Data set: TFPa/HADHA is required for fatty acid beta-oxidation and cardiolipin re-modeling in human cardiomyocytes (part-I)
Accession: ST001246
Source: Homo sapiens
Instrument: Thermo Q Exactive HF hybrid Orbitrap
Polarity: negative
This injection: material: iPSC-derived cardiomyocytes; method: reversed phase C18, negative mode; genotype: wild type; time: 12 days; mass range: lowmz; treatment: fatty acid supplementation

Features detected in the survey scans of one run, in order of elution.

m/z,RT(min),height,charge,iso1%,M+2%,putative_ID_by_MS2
985.4761,4.43,1.1e6,1,63,24,
885.5510,4.44,1.1e8,1,53,16,
221.3877,4.44,1.2e6,2,15,-,
721.5035,4.46,1.7e6,1,39,12,PG 32:0; C38H75O10P [M-H]-
864.5775,4.48,1.6e6,1,54,15,
911.5669,4.48,1.5e6,1,57,17,PI 40:5; C49H85O13P [M-H]-
810.5304,4.49,6.7e6,1,51,15,
760.5145,4.49,1.6e6,1,49,-,PS 34:1; C40H76NO10P [M-H]-
814.5617,4.49,1.0e6,1,49,15,PC 34:3; C42H78NO8P [M+CH3COO]-
747.5195,4.50,7.2e6,1,48,12,PG 34:1; C40H77O10P [M-H]-
861.5512,4.51,8.0e6,1,50,16,PI 36:2; C45H83O13P [M-H]-
837.5491,4.52,2.8e6,1,29,-,
239.0594,4.53,1.6e6,-,-,-,
836.5458,4.55,5.8e6,-,-,-,PS 40:5; C46H80NO10P [M-H]-
491.3596,4.55,4.8e6,-,-,-,
786.5304,4.55,9.9e6,1,47,13,PS 36:2; C42H78NO10P [M-H]-
840.5772,4.55,4.7e6,1,52,16,
871.5719,4.55,1.7e6,1,48,14,C47H84O12P-
826.5625,4.55,1.6e6,1,50,11,
100.9323,4.58,1.9e6,-,-,-,
762.5092,4.58,1.4e6,1,53,13,
773.5348,4.61,1.1e7,1,47,-,PG 36:2; C42H79O10P [M-H]-
353.3426,4.62,1.6e6,1,27,-,
761.5825,4.63,6.0e7,1,46,11,
747.5672,4.63,1.3e7,1,42,10,
687.5418,4.63,1.9e6,1,34,8,
815.5648,4.63,1.2e6,1,27,-,
775.5501,4.64,7.2e6,1,47,13,PG 36:1; C42H81O10P [M-H]-
134.8935,4.69,1.4e6,-,-,-,
358.1512,4.71,1.1e6,-,-,-,
887.5666,4.72,3.5e7,1,53,15,PI 38:3; C47H85O13P [M-H]-
764.5469,4.72,7.4e6,1,50,-,PC 30:0; C38H76NO8P [M+CH3COO]-
794.5354,4.72,6.9e6,1,52,15,
775.5512,4.72,6.1e6,1,44,-,PG 36:1; C42H81O10P [M-H]-
801.5667,4.72,5.4e6,1,52,15,PG 38:2; C44H83O10P [M-H]-
770.5369,4.72,3.0e6,1,47,15,
744.5209,4.72,2.8e6,1,44,23,
116.9272,4.72,2.1e6,-,-,-,
485.2730,4.72,1.1e6,-,-,-,
869.5563,4.72,9.9e5,1,48,-,
812.5459,4.72,2.1e8,1,49,14,
836.5457,4.72,3.6e7,1,53,17,PS 40:5; C46H80NO10P [M-H]-
871.5718,4.72,2.6e7,1,50,16,C47H84O12P-
786.5304,4.72,1.6e7,1,48,20,PS 36:2; C42H78NO10P [M-H]-
810.5304,4.72,9.5e6,1,46,-,
750.5308,4.72,5.0e6,1,50,21,PC 30:0; C38H76NO8P [M+HCOO]-
760.5147,4.72,4.4e6,1,43,36,PS 34:1; C40H76NO10P [M-H]-
885.5509,4.72,4.2e6,1,55,-,
659.5140,4.72,3.3e6,1,48,12,
774.5333,4.72,2.4e6,-,-,-,
203.1364,4.72,2.2e6,2,13,-,
139.0059,4.72,1.9e6,-,-,-,
203.1425,4.72,1.2e6,-,-,-,
203.3871,4.72,1.1e6,-,-,-,
158.9381,4.72,1.1e6,-,-,-,
339.2000,4.72,1.1e6,1,22,-,
820.5490,4.72,1.0e6,1,80,-,
311.1687,4.73,1.9e6,1,17,-,
115.9195,4.73,1.1e6,-,-,-,
391.2887,4.74,2.1e7,1,24,3,
913.5826,4.74,6.6e6,1,53,16,PI 40:4; C49H87O13P [M-H]-
331.2675,4.74,6.5e6,1,16,-,
377.2729,4.74,6.2e6,1,23,1,
158.9745,4.74,6.1e6,1,4,5,
897.5874,4.74,5.0e6,1,51,12,
720.4985,4.74,4.4e6,1,42,15,PE O-36:6; C41H72NO7P [M-H]-
100.9323,4.74,4.1e6,-,-,-,
116.9273,4.74,3.0e6,-,-,-,
325.1843,4.74,2.7e6,1,25,4,C18H29O3S-
712.4933,4.74,2.3e6,1,44,-,
834.5282,4.74,2.1e6,1,58,-,
787.5963,4.74,1.9e6,1,42,10,
244.0645,4.74,1.3e6,-,-,-,
686.4778,4.74,1.3e6,1,27,-,
433.3355,4.74,1.2e6,-,-,-,
184.0427,4.74,1.0e6,-,-,-,
738.5091,4.75,2.5e6,1,51,20,
367.2440,4.76,1.7e7,1,22,37,
505.3754,4.76,1.0e7,1,36,-,
394.2630,4.76,4.2e6,1,17,-,
141.0158,4.77,4.6e6,-,-,-,
777.5524,4.77,1.0e6,1,29,-,
492.3622,4.78,1.5e6,-,-,-,
449.3126,4.78,1.1e6,1,31,-,
790.5618,4.81,5.4e6,1,50,14,
840.5767,4.84,4.0e7,1,51,15,
826.5619,4.84,7.1e6,1,47,12,
746.5142,4.84,7.1e6,1,57,15,
720.4984,4.84,3.3e6,1,43,10,PE O-36:6; C41H72NO7P [M-H]-
837.5505,4.84,2.0e6,-,-,-,
763.5982,4.84,1.6e6,1,38,10,C41H84N2O8P-
838.5614,4.90,2.3e7,1,51,-,
866.5930,4.90,6.4e6,1,53,17,PC 38:5; C46H82NO8P [M+CH3COO]-
852.5773,4.90,1.2e6,1,51,16,PC 38:5; C46H82NO8P [M+HCOO]-
863.5666,4.90,5.9e6,1,56,17,PI 36:1; C45H85O13P [M-H]-
816.5773,4.94,4.2e7,1,49,13,PC 34:2; C42H80NO8P [M+CH3COO]-
738.5092,4.94,1.1e7,1,46,11,PE 36:4; C41H74NO8P [M-H]-
802.5617,4.94,6.8e6,1,50,13,
594.5108,4.94,1.6e6,1,45,9,
788.5459,4.94,3.9e7,1,45,13,
367.3580,4.97,7.1e6,1,27,4,
749.5347,4.98,5.8e7,1,44,12,PG 34:0; C40H79O10P [M-H]-
842.5928,4.99,9.1e6,1,48,14,
828.5774,4.99,1.9e6,-,-,-,
313.0786,5.02,1.2e6,-,-,-,
764.5247,5.03,1.7e7,1,48,13,PE 38:5; C43H76NO8P [M-H]-
567.5110,5.04,1.0e7,1,39,8,C34H67N2O4-
553.4954,5.04,5.3e6,1,43,8,C33H65N2O4-
714.5089,5.05,3.5e6,1,43,12,PE 34:2; C39H74NO8P [M-H]-
775.5503,5.05,2.3e6,1,47,-,PG 36:1; C42H81O10P [M-H]-
570.4856,5.05,1.4e6,1,42,8,
100.9323,5.05,9.9e5,-,-,-,
746.5141,5.07,1.6e6,1,50,-,
824.5825,5.08,9.0e6,1,52,14,
810.5666,5.08,2.5e6,1,51,8,C44H80NO7P [M+HCOO]-
814.5615,5.09,3.1e6,1,46,-,PS 38:2; C44H82NO10P [M-H]-
828.5775,5.09,2.1e6,1,49,14,
802.5633,5.09,1.3e6,1,43,30,C43H82NO10P [M-H]-
158.9745,5.10,3.6e6,1,4,3,
445.3689,5.10,1.4e6,1,29,4,
100.9323,5.11,2.8e6,-,-,-,
429.3738,5.11,2.2e6,1,29,7,
899.6034,5.11,1.5e6,1,57,18,C49H88O12P-
740.5249,5.12,1.5e7,1,44,11,PE 36:3; C41H76NO8P [M-H]-
772.5297,5.12,2.0e6,1,51,13,C45H76NO7P [M-H]-
839.5646,5.12,1.6e6,-,-,-,
134.8935,5.12,1.4e6,-,-,-,
850.5981,5.14,4.4e6,1,56,-,
491.3596,5.14,4.1e6,1,34,8,
836.5826,5.14,1.5e6,1,45,-,C47H83NO9P-
868.6087,5.16,1.6e6,1,49,14,PC 38:4; C46H84NO8P [M+CH3COO]-
826.5982,5.17,5.3e6,1,54,15,C46H85NO9P-
812.5826,5.17,1.4e6,1,55,-,C44H82NO7P [M+HCOO]-
800.5825,5.17,1.4e6,1,46,-,C42H80NO7P [M+CH3COO]-
722.5139,5.24,1.2e8,1,46,11,C41H74NO7P [M-H]-
852.6133,5.24,2.4e6,1,58,-,C46H84NO7P [M+CH3COO]-
180.6284,5.24,1.3e6,-,-,-,
789.6137,5.25,7.8e6,1,46,13,C41H83N2O6P [M+CH3COO]-
100.9323,5.25,2.1e6,-,-,-,
775.5974,5.26,1.2e6,1,52,7,SM 36:1;O2; C41H83N2O6P [M+HCOO]-
868.6085,5.27,3.6e6,1,53,15,PC 38:4; C46H84NO8P [M+CH3COO]-
748.5296,5.30,9.0e7,1,48,13,C43H76NO7P [M-H]-
840.5769,5.31,7.4e6,1,51,19,
187.1323,5.31,1.0e6,-,-,-,
792.5773,5.32,3.1e7,1,45,12,
778.5616,5.32,5.2e6,1,45,13,
473.4001,5.34,1.1e7,1,32,6,C31H53O3-
381.3739,5.34,1.4e6,1,35,-,
519.4057,5.34,1.1e6,1,33,6,
141.0158,5.35,4.3e6,-,-,-,
698.5139,5.37,1.2e7,1,40,10,C39H74NO7P [M-H]-
581.5269,5.37,1.5e6,1,37,-,C35H69N2O4-
774.5454,5.38,6.4e6,1,46,16,C45H78NO7P [M-H]-
751.5476,5.38,2.7e6,1,25,-,
804.5774,5.39,1.1e7,1,45,-,
766.5403,5.40,2.7e7,1,49,12,
818.5929,5.41,8.1e7,1,50,14,
724.5297,5.41,1.6e7,1,46,11,C41H76NO7P [M-H]-
790.5405,5.41,4.0e6,1,49,-,C45H78NO8P [M-H]-
740.5250,5.41,2.7e6,1,45,12,PE 36:3; C41H76NO8P [M-H]-
806.5836,5.41,1.5e6,1,21,-,
736.5298,5.43,6.1e6,1,49,12,
792.5553,5.45,7.8e6,1,53,15,PE 40:5; C45H80NO8P [M-H]-
690.5086,5.45,1.7e6,1,40,11,PE 32:0; C37H74NO8P [M-H]-
868.6086,5.45,9.0e6,1,54,16,PC 38:4; C46H84NO8P [M+CH3COO]-
854.5926,5.45,1.9e6,1,45,13,PC 38:4; C46H84NO8P [M+HCOO]-
596.5266,5.48,3.8e7,1,41,9,Cer 34:1;O2; C34H67NO3 [M+CH3COO]-
582.5109,5.48,1.9e7,1,39,8,C35H68NO5-
536.5046,5.48,3.0e6,1,44,6,
572.4820,5.48,2.9e6,1,36,34,
141.0158,5.48,4.6e6,-,-,-,
599.5010,5.48,1.9e6,-,-,-,
716.5246,5.52,1.3e7,1,42,10,PE 34:1; C39H76NO8P [M-H]-
844.6085,5.55,1.3e7,1,52,15,PC 36:2; C44H84NO8P [M+CH3COO]-
830.5930,5.55,2.9e6,1,50,12,PC 36:2; C44H84NO8P [M+HCOO]-
736.5297,5.55,1.9e6,1,55,14,
816.5773,5.55,1.7e6,1,53,-,PS 38:1; C44H84NO10P [M-H]-
165.0399,5.55,1.1e6,-,-,-,
100.9323,5.57,1.4e6,-,-,-,
766.5401,5.58,6.8e7,1,48,13,
622.5421,5.59,2.9e6,1,39,9,
608.5266,5.59,1.2e6,1,38,12,C37H70NO5-
158.9745,5.59,2.5e6,1,4,-,
100.9323,5.59,1.6e6,-,-,-,
742.5406,5.62,1.3e7,1,44,12,
792.5556,5.62,3.0e6,1,52,14,PE 40:5; C45H80NO8P [M-H]-
776.5823,5.62,2.5e6,1,47,-,PC O-32:1; C40H80NO7P [M+CH3COO]-
802.5981,5.66,2.1e6,1,52,-,
158.9745,5.67,1.8e6,-,-,-,
595.5425,5.69,4.6e7,1,40,9,C36H71N2O4-
750.5453,5.69,4.4e7,1,47,11,
598.5173,5.69,5.0e6,1,39,9,
724.5296,5.69,1.8e6,1,47,10,
695.5042,5.69,1.3e6,-,-,-,
572.5011,5.69,1.1e6,-,-,-,
535.5206,5.70,1.3e6,1,43,6,C34H67N2O2-
581.5268,5.72,2.5e7,1,41,8,C35H69N2O4-
395.3894,5.72,7.2e6,1,27,4,
571.4979,5.72,2.8e6,-,-,-,
598.5445,5.72,1.1e6,1,50,16,
